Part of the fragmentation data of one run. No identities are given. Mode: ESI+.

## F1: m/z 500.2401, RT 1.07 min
{111.044, 5}, {128.070, 7}, {232.118, 100}, {233.121, 12}

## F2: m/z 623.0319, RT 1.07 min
{125.991, 9}, {168.003, 6}, {186.965, 5}, {267.941, 5}, {269.937, 9},
{274.932, 6}, {287.948, 8}, {289.943, 20}, {290.926, 10}, {291.941, 9},
{309.953, 6}, {311.950, 6}, {329.957, 9}, {331.954, 27}, {333.951, 8},
{349.963, 6}, {351.960, 21}, {353.957, 9}, {393.970, 43}, {395.966, 6},
{413.976, 19}, {415.973, 18}, {455.987, 26}, {457.982, 9}, {475.995, 31},
{477.990, 34}, {540.007, 80}, {541.010, 13}, {558.017, 26}, {623.031, 100}

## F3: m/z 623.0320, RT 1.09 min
{125.992, 9}, {186.965, 6}, {204.974, 5}, {245.936, 6}, {248.981, 6},
{267.941, 5}, {269.936, 12}, {274.932, 7}, {287.947, 9}, {289.944, 18},
{290.928, 12}, {291.940, 11}, {292.922, 5}, {309.952, 7}, {311.949, 8},
{329.959, 7}, {331.954, 25}, {333.949, 8}, {349.966, 7}, {351.959, 18},
{352.945, 8}, {353.957, 10}, {373.965, 7}, {391.975, 8}, {393.971, 41},
{395.968, 8}, {413.977, 25}, {415.973, 16}, {455.989, 31}, {457.985, 8},
{475.994, 34}, {477.988, 44}, {540.006, 77}, {541.008, 9}, {558.017, 26},
{623.031, 100}

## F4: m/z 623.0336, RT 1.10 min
{125.992, 10}, {186.963, 7}, {206.970, 6}, {248.979, 9}, {267.943, 9},
{269.937, 13}, {274.932, 9}, {287.947, 7}, {289.943, 25}, {290.928, 10},
{291.939, 10}, {292.924, 8}, {309.952, 8}, {311.947, 6}, {329.958, 11},
{331.955, 33}, {333.953, 10}, {349.964, 9}, {351.959, 22}, {352.944, 8},
{353.955, 11}, {373.965, 11}, {391.976, 7}, {393.971, 51}, {395.967, 8},
{413.978, 27}, {415.973, 23}, {455.988, 36}, {457.983, 13}, {475.993, 36},
{477.989, 49}, {478.989, 9}, {540.006, 93}, {541.007, 11}, {558.017, 36},
{623.031, 100}

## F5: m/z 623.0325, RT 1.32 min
{125.992, 11}, {206.970, 4}, {245.938, 5}, {269.937, 11}, {274.931, 6},
{287.947, 8}, {289.944, 17}, {290.007, 4}, {290.928, 10}, {291.938, 8},
{292.923, 5}, {309.952, 8}, {311.947, 9}, {329.959, 10}, {331.955, 24},
{333.950, 7}, {349.964, 6}, {351.962, 15}, {352.944, 4}, {353.956, 9},
{371.971, 4}, {373.963, 5}, {393.971, 38}, {395.968, 7}, {411.980, 5},
{413.977, 21}, {415.974, 19}, {455.988, 29}, {457.984, 11}, {475.994, 31},
{477.990, 38}, {478.990, 9}, {540.007, 77}, {541.011, 8}, {558.017, 27},
{623.031, 100}

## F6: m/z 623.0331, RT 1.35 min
{125.992, 7}, {206.971, 4}, {247.933, 4}, {248.980, 5}, {267.940, 5},
{269.938, 11}, {274.932, 7}, {287.949, 6}, {289.942, 13}, {290.928, 10},
{291.938, 10}, {292.923, 6}, {309.951, 6}, {311.947, 5}, {329.958, 6},
{331.954, 23}, {333.950, 8}, {351.961, 16}, {352.945, 6}, {353.955, 6},
{371.968, 4}, {373.966, 7}, {391.975, 6}, {393.971, 34}, {395.966, 7},
{413.977, 18}, {415.972, 17}, {416.955, 5}, {455.987, 19}, {457.984, 6},
{475.994, 26}, {477.989, 35}, {540.007, 68}, {541.008, 9}, {558.016, 23},
{623.032, 100}

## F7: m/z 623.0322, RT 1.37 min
{125.991, 8}, {168.003, 5}, {186.964, 6}, {206.969, 5}, {247.933, 5},
{267.941, 6}, {269.938, 11}, {274.930, 9}, {287.947, 9}, {289.944, 19},
{290.927, 10}, {291.938, 7}, {292.923, 5}, {311.949, 8}, {329.959, 7},
{331.954, 26}, {333.949, 8}, {351.960, 20}, {352.941, 6}, {353.958, 9},
{371.968, 6}, {373.965, 8}, {391.977, 7}, {393.972, 37}, {395.968, 8},
{413.977, 25}, {415.973, 21}, {455.988, 25}, {457.984, 9}, {475.995, 33},
{476.995, 6}, {477.990, 45}, {540.006, 80}, {541.009, 10}, {558.016, 31},
{623.032, 100}

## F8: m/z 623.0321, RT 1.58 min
{125.991, 12}, {168.003, 5}, {186.962, 7}, {227.926, 5}, {247.932, 5},
{267.943, 7}, {269.938, 13}, {274.933, 7}, {287.949, 6}, {288.931, 4},
{289.944, 19}, {290.928, 9}, {291.939, 9}, {309.952, 6}, {311.947, 8},
{329.958, 9}, {331.954, 27}, {349.965, 5}, {351.962, 17}, {352.945, 6},
{353.959, 8}, {371.967, 5}, {373.967, 6}, {393.971, 37}, {395.967, 8},
{413.977, 27}, {415.974, 22}, {416.960, 5}, {455.988, 25}, {457.982, 7},
{475.994, 27}, {477.989, 40}, {540.007, 78}, {541.009, 8}, {558.016, 29},
{623.032, 100}

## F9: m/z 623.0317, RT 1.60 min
{125.992, 11}, {168.004, 4}, {245.939, 5}, {267.941, 5}, {269.937, 12},
{274.932, 8}, {287.948, 10}, {289.943, 19}, {290.927, 11}, {291.939, 10},
{292.923, 5}, {309.955, 5}, {311.949, 9}, {329.959, 8}, {331.953, 25},
{333.948, 7}, {349.967, 5}, {351.961, 16}, {352.944, 5}, {353.955, 9},
{373.967, 7}, {391.978, 6}, {393.971, 40}, {395.966, 7}, {411.983, 4},
{413.977, 23}, {415.972, 18}, {455.988, 27}, {457.985, 7}, {475.994, 34},
{477.989, 44}, {540.006, 78}, {541.010, 10}, {558.016, 29}, {559.018, 4},
{623.032, 100}

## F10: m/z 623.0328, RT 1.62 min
{125.991, 10}, {186.964, 6}, {248.980, 5}, {267.942, 6}, {269.936, 13},
{274.933, 8}, {287.947, 7}, {289.944, 18}, {290.927, 12}, {291.939, 12},
{292.926, 7}, {309.952, 8}, {311.948, 8}, {329.958, 7}, {331.954, 29},
{333.949, 8}, {349.964, 7}, {351.961, 19}, {352.948, 8}, {353.955, 10},
{373.962, 9}, {391.977, 6}, {393.971, 47}, {395.967, 10}, {411.982, 6},
{413.978, 27}, {415.972, 20}, {416.959, 5}, {455.986, 28}, {457.983, 10},
{475.994, 35}, {477.990, 47}, {540.005, 88}, {541.007, 13}, {558.016, 33},
{623.031, 100}

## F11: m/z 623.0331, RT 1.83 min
{125.991, 11}, {186.962, 6}, {247.934, 4}, {248.981, 5}, {267.942, 8},
{269.938, 12}, {274.932, 7}, {287.947, 8}, {289.944, 15}, {290.929, 11},
{291.939, 9}, {311.949, 6}, {329.958, 5}, {331.953, 28}, {333.950, 9},
{349.963, 6}, {351.960, 18}, {352.945, 5}, {353.954, 7}, {371.971, 6},
{373.964, 8}, {391.977, 5}, {393.971, 39}, {395.968, 7}, {411.983, 4},
{413.978, 27}, {415.972, 18}, {455.988, 27}, {457.981, 11}, {475.994, 37},
{477.990, 40}, {478.994, 5}, {540.006, 87}, {541.009, 11}, {558.016, 28},
{623.031, 100}

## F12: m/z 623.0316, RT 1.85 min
{99.996, 4}, {125.992, 11}, {227.924, 4}, {245.936, 6}, {248.980, 5},
{267.941, 7}, {269.939, 6}, {274.932, 7}, {287.948, 5}, {289.943, 15},
{290.926, 9}, {291.939, 9}, {292.925, 5}, {311.948, 8}, {329.956, 9},
{331.954, 23}, {333.948, 7}, {349.965, 6}, {351.960, 16}, {352.943, 6},
{353.957, 7}, {371.968, 5}, {373.964, 7}, {393.970, 38}, {395.971, 7},
{413.978, 22}, {415.973, 17}, {455.987, 25}, {457.983, 10}, {475.993, 27},
{477.989, 37}, {540.006, 74}, {541.010, 12}, {558.015, 26}, {623.032, 100}

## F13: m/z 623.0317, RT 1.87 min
{125.992, 9}, {186.963, 7}, {247.934, 5}, {248.979, 6}, {269.937, 11},
{274.934, 6}, {287.949, 8}, {289.943, 17}, {290.005, 4}, {290.926, 8},
{291.939, 9}, {292.922, 5}, {309.952, 5}, {311.949, 8}, {329.959, 8},
{331.955, 25}, {333.949, 7}, {349.964, 4}, {351.960, 15}, {353.956, 12},
{373.964, 7}, {391.977, 6}, {393.971, 41}, {395.969, 7}, {413.976, 24},
{415.973, 20}, {455.989, 27}, {457.982, 9}, {475.994, 31}, {477.990, 36},
{478.989, 6}, {540.006, 80}, {541.007, 9}, {558.017, 30}, {559.022, 4},
{623.031, 100}

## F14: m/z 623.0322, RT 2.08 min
{125.992, 13}, {186.964, 6}, {229.921, 6}, {267.942, 8}, {269.937, 13},
{274.932, 8}, {287.948, 8}, {289.943, 17}, {290.928, 12}, {291.938, 12},
{292.925, 6}, {311.947, 8}, {329.957, 7}, {331.953, 26}, {333.948, 9},
{349.968, 6}, {351.960, 18}, {352.944, 6}, {353.956, 12}, {371.969, 5},
{373.965, 7}, {391.976, 5}, {393.971, 43}, {395.964, 6}, {411.981, 6},
{413.977, 26}, {415.973, 19}, {455.988, 27}, {457.984, 10}, {475.994, 30},
{477.990, 44}, {478.990, 6}, {540.006, 78}, {541.010, 11}, {558.016, 29},
{623.032, 100}

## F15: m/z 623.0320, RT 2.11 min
{125.992, 14}, {229.923, 4}, {245.937, 4}, {247.933, 4}, {248.980, 4},
{267.943, 5}, {269.936, 11}, {274.933, 7}, {287.949, 8}, {289.944, 13},
{290.929, 7}, {291.938, 8}, {292.924, 5}, {309.952, 5}, {311.947, 6},
{329.960, 9}, {331.954, 20}, {333.950, 9}, {349.964, 5}, {351.960, 18},
{352.944, 6}, {353.957, 7}, {373.966, 9}, {391.975, 6}, {393.971, 38},
{395.968, 7}, {413.977, 24}, {415.973, 17}, {455.988, 24}, {457.983, 7},
{475.993, 28}, {477.990, 39}, {540.007, 78}, {541.008, 10}, {558.019, 28},
{623.032, 100}

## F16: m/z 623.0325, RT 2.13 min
{125.992, 14}, {186.964, 9}, {245.938, 5}, {248.981, 6}, {267.944, 7},
{269.938, 16}, {274.932, 8}, {287.949, 8}, {289.944, 17}, {290.007, 5},
{290.929, 11}, {291.939, 12}, {311.949, 9}, {329.958, 8}, {331.954, 24},
{333.949, 10}, {349.963, 7}, {351.961, 21}, {352.946, 8}, {353.955, 12},
{373.963, 9}, {391.974, 7}, {393.972, 39}, {395.967, 11}, {411.984, 6},
{413.978, 31}, {415.973, 21}, {455.987, 29}, {457.984, 11}, {475.994, 32},
{477.990, 46}, {478.992, 8}, {540.007, 89}, {541.009, 12}, {558.016, 29},
{623.032, 100}

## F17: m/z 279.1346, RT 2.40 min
{120.045, 7}, {152.057, 14}, {182.027, 7}, {182.117, 21}, {183.114, 12},
{195.063, 7}, {197.128, 11}, {210.023, 24}, {210.080, 36}, {211.142, 10},
{215.125, 36}, {217.101, 14}, {227.139, 29}, {229.098, 14}, {231.113, 40},
{232.061, 15}, {232.117, 11}, {239.137, 10}, {239.236, 7}, {240.124, 12},
{245.129, 19}, {245.186, 16}, {247.145, 17}, {256.265, 11}, {257.247, 16},
{259.165, 11}, {260.141, 9}, {261.124, 30}, {263.140, 9}, {265.154, 21},
{273.169, 7}, {279.134, 100}

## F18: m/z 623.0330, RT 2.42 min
{125.992, 11}, {168.002, 5}, {186.964, 7}, {247.933, 5}, {248.981, 6},
{267.941, 8}, {269.937, 11}, {287.950, 6}, {289.943, 20}, {290.927, 6},
{291.939, 10}, {292.922, 8}, {309.954, 7}, {311.949, 7}, {329.958, 7},
{331.955, 24}, {333.950, 9}, {351.962, 16}, {352.943, 8}, {353.952, 11},
{371.967, 7}, {373.964, 7}, {391.976, 5}, {393.970, 38}, {395.968, 8},
{411.981, 6}, {413.977, 23}, {415.973, 20}, {455.987, 29}, {457.983, 10},
{475.994, 32}, {477.990, 41}, {540.005, 73}, {541.008, 10}, {558.017, 30},
{623.031, 100}

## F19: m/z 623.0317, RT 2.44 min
{125.991, 12}, {247.933, 7}, {248.981, 5}, {267.940, 8}, {269.938, 13},
{274.934, 8}, {287.948, 7}, {289.943, 20}, {290.928, 12}, {291.939, 9},
{309.953, 7}, {311.948, 9}, {329.958, 10}, {331.953, 38}, {333.950, 10},
{349.965, 5}, {351.959, 21}, {352.945, 7}, {353.955, 10}, {371.968, 6},
{373.964, 10}, {391.974, 7}, {393.971, 47}, {395.967, 8}, {411.980, 5},
{413.977, 26}, {415.972, 22}, {455.988, 29}, {457.984, 11}, {475.994, 36},
{477.990, 52}, {540.006, 97}, {541.010, 15}, {558.018, 31}, {559.019, 6},
{623.032, 100}

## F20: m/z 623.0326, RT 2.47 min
{125.992, 13}, {186.964, 8}, {208.966, 7}, {245.938, 8}, {248.980, 8},
{267.939, 7}, {269.937, 17}, {274.933, 9}, {287.949, 11}, {289.944, 25},
{290.928, 12}, {291.939, 14}, {292.923, 9}, {309.951, 9}, {311.948, 10},
{329.958, 11}, {331.955, 42}, {333.950, 11}, {351.960, 29}, {352.944, 8},
{353.954, 13}, {373.964, 10}, {391.976, 8}, {393.971, 56}, {395.968, 9},
{413.977, 34}, {415.973, 25}, {455.987, 36}, {457.983, 13}, {475.994, 43},
{477.989, 58}, {478.987, 9}, {540.006, 95}, {541.009, 14}, {558.017, 33},
{623.031, 100}

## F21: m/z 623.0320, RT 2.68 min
{125.992, 15}, {168.002, 6}, {186.964, 7}, {245.935, 6}, {248.981, 8},
{267.941, 10}, {269.937, 15}, {274.933, 7}, {287.947, 9}, {289.944, 19},
{290.927, 8}, {291.940, 12}, {309.953, 8}, {311.948, 8}, {329.959, 10},
{331.954, 33}, {333.950, 8}, {349.966, 6}, {351.960, 19}, {352.944, 9},
{353.955, 13}, {371.967, 5}, {373.962, 9}, {391.976, 8}, {393.971, 48},
{395.966, 12}, {413.977, 31}, {415.971, 22}, {455.988, 38}, {457.986, 12},
{475.995, 37}, {477.991, 48}, {540.006, 86}, {541.007, 9}, {558.018, 30},
{623.030, 100}

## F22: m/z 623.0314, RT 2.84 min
{125.991, 10}, {204.975, 4}, {248.980, 5}, {267.941, 6}, {269.937, 9},
{274.934, 6}, {287.946, 8}, {289.944, 13}, {290.925, 7}, {291.940, 7},
{309.952, 7}, {311.948, 6}, {329.959, 9}, {331.954, 22}, {332.940, 5},
{333.950, 8}, {349.964, 6}, {351.960, 19}, {352.943, 6}, {353.958, 8},
{371.969, 5}, {373.964, 6}, {391.976, 4}, {393.971, 37}, {395.965, 8},
{413.978, 22}, {415.973, 18}, {455.988, 24}, {457.984, 7}, {475.995, 28},
{477.991, 37}, {478.987, 6}, {540.007, 66}, {541.010, 9}, {558.017, 29},
{623.032, 100}

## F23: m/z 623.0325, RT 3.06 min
{125.992, 8}, {186.963, 5}, {247.934, 6}, {248.979, 6}, {267.941, 5},
{269.938, 11}, {274.932, 8}, {287.948, 7}, {289.943, 16}, {290.928, 11},
{291.939, 9}, {309.952, 7}, {311.947, 6}, {329.961, 9}, {331.954, 27},
{333.951, 9}, {351.961, 18}, {352.945, 7}, {353.957, 10}, {354.940, 6},
{373.964, 10}, {391.976, 7}, {393.972, 42}, {395.968, 8}, {413.977, 28},
{414.962, 5}, {415.974, 20}, {455.987, 30}, {457.983, 9}, {475.995, 31},
{477.990, 42}, {540.006, 87}, {541.010, 14}, {558.017, 30}, {559.021, 5},
{623.032, 100}

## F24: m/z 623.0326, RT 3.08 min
{125.992, 7}, {168.003, 4}, {186.964, 5}, {229.923, 5}, {248.982, 4},
{267.942, 6}, {269.937, 15}, {274.934, 6}, {287.948, 6}, {289.944, 14},
{290.928, 10}, {291.939, 8}, {292.923, 6}, {309.953, 5}, {311.949, 7},
{329.958, 8}, {331.955, 21}, {333.951, 6}, {349.966, 5}, {351.961, 13},
{352.947, 5}, {353.955, 7}, {373.964, 7}, {391.976, 6}, {393.971, 38},
{395.968, 6}, {413.978, 22}, {415.974, 20}, {455.988, 25}, {457.983, 7},
{475.994, 30}, {477.991, 34}, {540.007, 65}, {541.008, 8}, {558.018, 25},
{623.032, 100}

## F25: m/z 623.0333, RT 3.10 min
{125.992, 10}, {168.002, 4}, {186.964, 6}, {229.924, 5}, {248.981, 6},
{267.943, 5}, {269.936, 12}, {274.933, 6}, {287.947, 7}, {289.944, 12},
{290.006, 4}, {290.929, 7}, {291.940, 6}, {292.924, 7}, {309.953, 5},
{311.946, 7}, {329.958, 7}, {331.954, 24}, {333.949, 6}, {349.963, 5},
{351.960, 17}, {353.955, 8}, {373.964, 7}, {393.969, 35}, {395.966, 5},
{413.976, 20}, {415.973, 14}, {455.987, 23}, {457.982, 8}, {475.994, 25},
{477.990, 34}, {540.007, 69}, {541.007, 7}, {558.018, 23}, {623.032, 100}

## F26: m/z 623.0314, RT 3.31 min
{125.992, 10}, {186.963, 6}, {229.922, 6}, {248.981, 6}, {267.942, 9},
{269.938, 15}, {287.948, 10}, {289.943, 17}, {290.929, 12}, {291.939, 12},
{292.924, 7}, {309.950, 7}, {311.946, 7}, {329.958, 9}, {331.954, 28},
{333.949, 11}, {349.964, 6}, {351.960, 21}, {352.948, 9}, {353.957, 8},
{391.975, 7}, {393.970, 50}, {395.969, 9}, {413.977, 29}, {415.974, 26},
{455.988, 27}, {457.982, 10}, {475.993, 34}, {477.991, 44}, {540.007, 83},
{541.009, 13}, {558.017, 29}, {623.032, 100}

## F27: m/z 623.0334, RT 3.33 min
{125.991, 10}, {186.963, 4}, {227.926, 4}, {267.942, 6}, {269.937, 11},
{274.933, 5}, {287.949, 8}, {289.944, 19}, {290.928, 9}, {291.940, 11},
{309.950, 6}, {311.948, 5}, {329.958, 10}, {331.953, 22}, {333.950, 8},
{349.966, 4}, {351.960, 15}, {353.955, 8}, {371.968, 5}, {373.964, 8},
{391.976, 5}, {393.970, 34}, {395.968, 6}, {413.977, 21}, {415.972, 19},
{455.988, 24}, {457.986, 9}, {475.994, 29}, {477.989, 42}, {540.006, 68},
{541.010, 8}, {558.017, 28}, {623.030, 100}

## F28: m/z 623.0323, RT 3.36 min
{125.991, 12}, {168.002, 5}, {186.963, 7}, {229.922, 5}, {269.939, 10},
{274.934, 6}, {287.947, 7}, {289.943, 16}, {290.927, 9}, {291.938, 11},
{292.922, 5}, {309.951, 6}, {311.946, 7}, {329.960, 9}, {331.956, 22},
{333.950, 8}, {351.960, 15}, {352.946, 6}, {353.956, 9}, {373.967, 8},
{393.970, 39}, {395.967, 7}, {413.978, 24}, {415.972, 19}, {455.988, 25},
{457.986, 8}, {475.994, 29}, {477.991, 44}, {540.007, 72}, {541.009, 8},
{558.018, 28}, {559.020, 5}, {623.031, 100}

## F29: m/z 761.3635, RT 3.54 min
{247.179, 5}, {761.361, 100}

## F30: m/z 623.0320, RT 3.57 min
{125.992, 14}, {168.002, 5}, {186.962, 6}, {248.980, 6}, {267.940, 6},
{269.937, 10}, {274.933, 7}, {287.948, 7}, {289.944, 19}, {290.928, 10},
{291.940, 9}, {292.924, 6}, {309.951, 7}, {311.948, 5}, {329.960, 9},
{331.954, 25}, {333.952, 9}, {349.964, 6}, {351.962, 15}, {352.944, 7},
{353.958, 11}, {354.943, 6}, {373.965, 10}, {393.971, 45}, {395.966, 7},
{413.978, 26}, {415.972, 17}, {455.987, 27}, {457.983, 8}, {475.995, 30},
{477.990, 44}, {540.007, 82}, {541.012, 8}, {558.017, 30}, {623.032, 100}

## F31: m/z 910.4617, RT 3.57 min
{101.071, 4}, {104.070, 2}, {215.138, 2}, {216.097, 3}, {217.082, 3},
{232.118, 100}, {233.121, 12}, {234.109, 13}, {343.198, 3}, {448.241, 4},
{679.349, 7}, {910.459, 32}

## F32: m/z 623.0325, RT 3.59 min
{125.992, 9}, {186.963, 6}, {206.971, 5}, {227.927, 5}, {247.933, 5},
{267.942, 5}, {269.937, 12}, {274.932, 7}, {287.946, 7}, {289.945, 15},
{290.927, 9}, {291.939, 14}, {292.923, 7}, {309.951, 7}, {311.950, 9},
{329.959, 8}, {331.955, 20}, {333.949, 7}, {351.961, 20}, {352.942, 5},
{353.958, 9}, {373.966, 9}, {391.974, 8}, {393.971, 36}, {395.968, 7},
{413.978, 20}, {415.973, 20}, {455.988, 30}, {457.984, 5}, {475.994, 28},
{477.990, 44}, {540.007, 79}, {541.008, 10}, {558.017, 25}, {623.031, 100}

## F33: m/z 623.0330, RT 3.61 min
{125.993, 8}, {229.921, 5}, {267.942, 7}, {268.985, 5}, {269.937, 12},
{274.932, 6}, {287.947, 6}, {289.944, 20}, {290.927, 11}, {291.939, 8},
{292.922, 5}, {311.948, 6}, {329.958, 9}, {331.955, 24}, {333.949, 9},
{349.965, 6}, {351.959, 18}, {352.945, 6}, {353.957, 9}, {371.967, 5},
{373.965, 9}, {391.975, 6}, {393.970, 41}, {394.971, 5}, {395.969, 8},
{413.978, 26}, {415.973, 20}, {455.987, 29}, {457.984, 10}, {475.994, 33},
{477.990, 44}, {540.006, 89}, {541.008, 10}, {558.017, 30}, {559.019, 5},
{623.032, 100}

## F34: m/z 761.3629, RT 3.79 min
{247.179, 5}, {761.361, 100}

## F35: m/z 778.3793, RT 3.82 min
{232.118, 100}, {233.122, 13}, {287.132, 5}

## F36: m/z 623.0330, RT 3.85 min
{125.991, 9}, {186.964, 5}, {248.979, 6}, {269.936, 13}, {287.948, 10},
{289.943, 18}, {290.927, 11}, {291.940, 9}, {311.948, 8}, {329.958, 8},
{331.953, 28}, {333.951, 8}, {349.962, 7}, {351.960, 20}, {352.947, 6},
{353.954, 8}, {373.963, 6}, {391.977, 7}, {393.970, 41}, {395.967, 7},
{413.977, 26}, {415.973, 20}, {455.989, 25}, {457.985, 7}, {475.995, 35},
{477.989, 46}, {540.006, 80}, {541.009, 15}, {558.017, 30}, {623.031, 100}

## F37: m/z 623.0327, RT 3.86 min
{125.992, 12}, {229.921, 4}, {245.937, 5}, {267.940, 5}, {269.936, 9},
{274.934, 6}, {287.946, 7}, {288.933, 5}, {289.943, 12}, {290.925, 7},
{291.939, 8}, {292.924, 5}, {309.952, 5}, {311.949, 5}, {329.957, 6},
{331.952, 24}, {333.951, 6}, {351.960, 13}, {353.956, 7}, {373.965, 10},
{393.971, 38}, {395.966, 7}, {411.979, 5}, {413.976, 19}, {415.972, 15},
{455.988, 25}, {457.982, 6}, {475.994, 27}, {477.990, 33}, {540.006, 68},
{558.016, 25}, {623.032, 100}

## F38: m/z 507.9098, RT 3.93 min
{70.065, 3}, {72.080, 5}, {86.060, 21}, {354.137, 7}, {381.184, 100},
{381.686, 38}, {382.187, 13}, {443.183, 5}, {489.190, 9}

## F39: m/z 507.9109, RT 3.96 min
{72.080, 3}, {86.060, 17}, {125.095, 2}, {228.159, 4}, {247.176, 3},
{264.127, 2}, {309.077, 2}, {327.090, 2}, {340.158, 3}, {354.136, 5},
{372.179, 3}, {381.185, 100}, {381.686, 43}, {382.188, 10}, {443.185, 3},
{489.190, 8}

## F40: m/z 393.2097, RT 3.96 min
{216.090, 4}, {240.088, 3}, {393.210, 100}

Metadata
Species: Burkholderia cenocepacia
Instrument: impact II
Medium: synthetic CF sputum medium (SCFM2)
Strain: K56-2
Genotype: wild type
Method: positive mode, impact II
Dataset: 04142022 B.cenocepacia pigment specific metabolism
